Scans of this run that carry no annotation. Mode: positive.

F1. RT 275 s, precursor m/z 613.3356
<peaks>
97.1017|5;
121.0713|5;
125.0939|7;
133.0855|7;
177.1119|8;
189.1098|7;
197.1143|4;
200.1401|5;
215.1292|56;
216.1305|5;
259.1524|10;
289.1796|5;
303.1816|11;
333.1191|4;
343.1673|5;
508.2828|5;
595.3394|4;
609.8477|5;
610.3270|22;
610.8313|20;
611.3401|18;
613.3298|100
</peaks>

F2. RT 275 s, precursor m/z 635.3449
<peaks>
89.0584|4;
101.0571|4;
133.0835|4;
171.1002|7;
175.1153|4;
189.1134|6;
215.1283|31;
333.1996|4;
349.1858|4;
354.2616|5;
463.2739|4;
615.3597|7;
615.8398|5;
616.3094|6;
630.3193|4;
631.8749|5;
632.3263|18;
632.3733|5;
632.8441|19;
633.1835|4;
633.3699|30;
635.3441|100
</peaks>

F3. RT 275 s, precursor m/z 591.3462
<peaks>
87.0453|12;
121.0720|11;
133.0849|22;
140.1109|11;
151.1075|12;
163.0770|12;
177.0911|11;
187.1344|13;
199.1349|13;
205.0154|12;
215.1281|100;
216.1317|18;
259.1545|24;
305.1900|12;
334.2081|14;
370.1280|13;
503.2592|13;
577.3246|18;
588.2556|13;
588.3474|20;
588.8068|22;
589.3336|57
</peaks>

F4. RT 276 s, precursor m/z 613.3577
<peaks>
99.0388|28;
101.0594|16;
113.1044|16;
125.0951|19;
133.0844|22;
155.1008|16;
171.1049|22;
191.1082|15;
215.1253|100;
216.1276|20;
259.1567|20;
296.1591|15;
303.1750|23;
309.1466|17;
381.1422|19;
401.1358|15;
450.2328|16;
579.3516|17;
602.3025|22;
610.3170|32;
610.8254|16;
611.3396|66
</peaks>

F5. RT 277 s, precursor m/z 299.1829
<peaks>
95.0819|10;
124.1112|7;
158.0469|7;
170.1248|7;
172.0949|7;
186.1315|9;
206.1236|6;
218.0509|7;
218.0919|8;
226.0816|6;
226.1811|7;
237.0546|7;
243.0327|7;
255.2069|7;
264.2157|6;
268.1239|7;
273.1148|6;
279.1317|6;
279.1947|7;
297.1505|6;
297.2308|7;
299.1820|100
</peaks>

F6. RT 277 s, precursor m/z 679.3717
<peaks>
211.1376|10;
215.1254|99;
216.1313|22;
259.1566|12;
339.1883|13;
347.1430|11;
347.1830|25;
348.1837|16;
349.1982|28;
353.1445|15;
353.2318|12;
365.1591|10;
366.1949|10;
369.1981|12;
574.8466|12;
659.3981|10;
676.3624|29;
676.4162|11;
676.8758|22;
677.3815|52;
677.8663|15;
679.3707|100
</peaks>

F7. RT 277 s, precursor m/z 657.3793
<peaks>
89.0602|33;
121.0730|12;
125.0944|28;
133.0866|19;
215.1281|100;
229.1517|16;
259.1532|18;
309.1466|26;
319.2256|13;
321.2017|16;
333.2045|26;
349.1938|30;
353.2346|14;
361.0962|13;
385.1748|16;
462.2849|14;
553.7852|13;
649.3828|14;
654.3502|49;
654.8524|28;
655.2585|13;
655.3768|47
</peaks>

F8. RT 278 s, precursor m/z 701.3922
<peaks>
125.0977|6;
150.1336|6;
215.1311|63;
263.1027|6;
309.1430|6;
347.2010|6;
353.2282|7;
364.1519|7;
367.1786|9;
375.1315|6;
386.1743|6;
391.2332|6;
481.2145|7;
690.8919|6;
697.3505|6;
698.3690|13;
698.8960|11;
699.2727|6;
699.3867|24;
699.4641|6;
699.8759|14;
701.3853|100
</peaks>

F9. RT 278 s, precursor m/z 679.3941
<peaks>
97.1013|22;
209.1148|25;
215.1270|100;
217.1340|22;
303.1825|24;
309.1506|32;
321.2042|21;
347.1819|27;
347.2083|26;
349.1497|22;
349.1991|31;
353.2248|45;
365.1431|23;
365.1833|23;
486.2707|22;
659.4180|22;
661.3385|21;
676.3539|45;
676.4042|41;
676.8788|48;
677.3646|60;
677.3948|65
</peaks>

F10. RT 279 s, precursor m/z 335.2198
<peaks>
97.1034|3;
141.1216|2;
161.1301|2;
166.1110|4;
167.0865|2;
171.1409|4;
179.0725|3;
193.1382|3;
194.0774|4;
223.0741|3;
223.0952|5;
242.2510|5;
262.1803|2;
271.2071|5;
281.0319|2;
286.2666|3;
291.1844|2;
294.1019|3;
295.0047|3;
317.2098|6;
333.2051|22;
335.2206|100
</peaks>

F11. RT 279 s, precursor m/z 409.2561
<peaks>
93.0751|5;
95.0866|5;
99.0814|8;
247.9470|6;
255.0877|5;
255.1281|6;
269.1358|8;
273.1868|5;
301.9205|5;
324.1481|5;
338.7311|6;
349.1125|5;
349.1581|6;
359.2172|5;
363.1943|6;
373.2157|6;
385.1554|10;
390.2810|9;
390.7579|6;
407.1964|7;
407.2459|12;
409.2567|100
</peaks>

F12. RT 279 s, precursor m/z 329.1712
<peaks>
85.0630|12;
95.0805|16;
97.0977|14;
99.0793|24;
109.1004|13;
111.0782|20;
113.0934|12;
121.1009|12;
137.0945|17;
140.1121|11;
155.1089|12;
201.0897|14;
205.1236|12;
263.2011|14;
291.1964|21;
292.1965|13;
293.2106|26;
295.1396|13;
309.1462|17;
309.2065|13;
327.2567|19;
329.1739|100
</peaks>
